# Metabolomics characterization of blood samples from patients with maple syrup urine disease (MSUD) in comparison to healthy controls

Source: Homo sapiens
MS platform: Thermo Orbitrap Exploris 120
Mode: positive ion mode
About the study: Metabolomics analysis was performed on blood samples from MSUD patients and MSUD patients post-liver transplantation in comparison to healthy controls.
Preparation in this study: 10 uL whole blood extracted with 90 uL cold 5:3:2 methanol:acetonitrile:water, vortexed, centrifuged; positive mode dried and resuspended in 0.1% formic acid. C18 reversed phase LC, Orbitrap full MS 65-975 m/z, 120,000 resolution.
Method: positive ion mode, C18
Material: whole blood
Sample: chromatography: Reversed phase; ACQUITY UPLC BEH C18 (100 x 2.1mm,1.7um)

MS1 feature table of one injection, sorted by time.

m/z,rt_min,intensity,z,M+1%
270.810,0.45,1.4e6,-,-
290.855,0.45,1.3e6,-,-
239.920,0.45,1.1e6,-,-
148.935,0.45,1.0e6,-,-
306.828,0.45,1.0e6,-,-
370.753,0.45,7.8e5,-,-
245.233,0.46,1.1e7,1,14
192.998,0.46,8.6e6,-,-
100.076,0.46,5.5e6,-,-
165.988,0.46,5.0e6,-,-
178.058,0.46,4.5e6,1,10
285.995,0.46,4.5e6,-,-
82.945,0.46,4.2e6,-,-
210.157,0.46,3.9e6,-,-
259.985,0.46,3.9e6,-,-
208.972,0.46,3.8e6,-,-
317.943,0.46,3.4e6,-,-
181.961,0.46,2.4e6,-,-
134.019,0.46,2.4e6,-,-
170.854,0.46,1.8e6,-,-
149.993,0.46,1.6e6,-,-
287.992,0.46,1.6e6,-,-
201.964,0.46,1.5e6,-,-
200.911,0.46,1.4e6,-,-
172.851,0.46,1.2e6,-,-
298.818,0.46,1.2e6,-,-
189.173,0.46,1.1e6,-,-
292.810,0.46,9.5e5,-,-
236.992,0.46,9.4e5,-,-
231.938,0.46,8.5e5,-,-
276.836,0.46,8.5e5,-,-
215.964,0.46,8.1e5,-,-
199.991,0.46,7.9e5,-,-
301.969,0.46,7.2e6,-,-
279.987,0.46,6.8e6,-,-
264.013,0.46,6.7e6,-,-
146.982,0.46,4.8e6,-,-
194.032,0.46,4.6e6,-,-
191.040,0.46,4.1e6,-,-
207.014,0.46,3.6e6,-,-
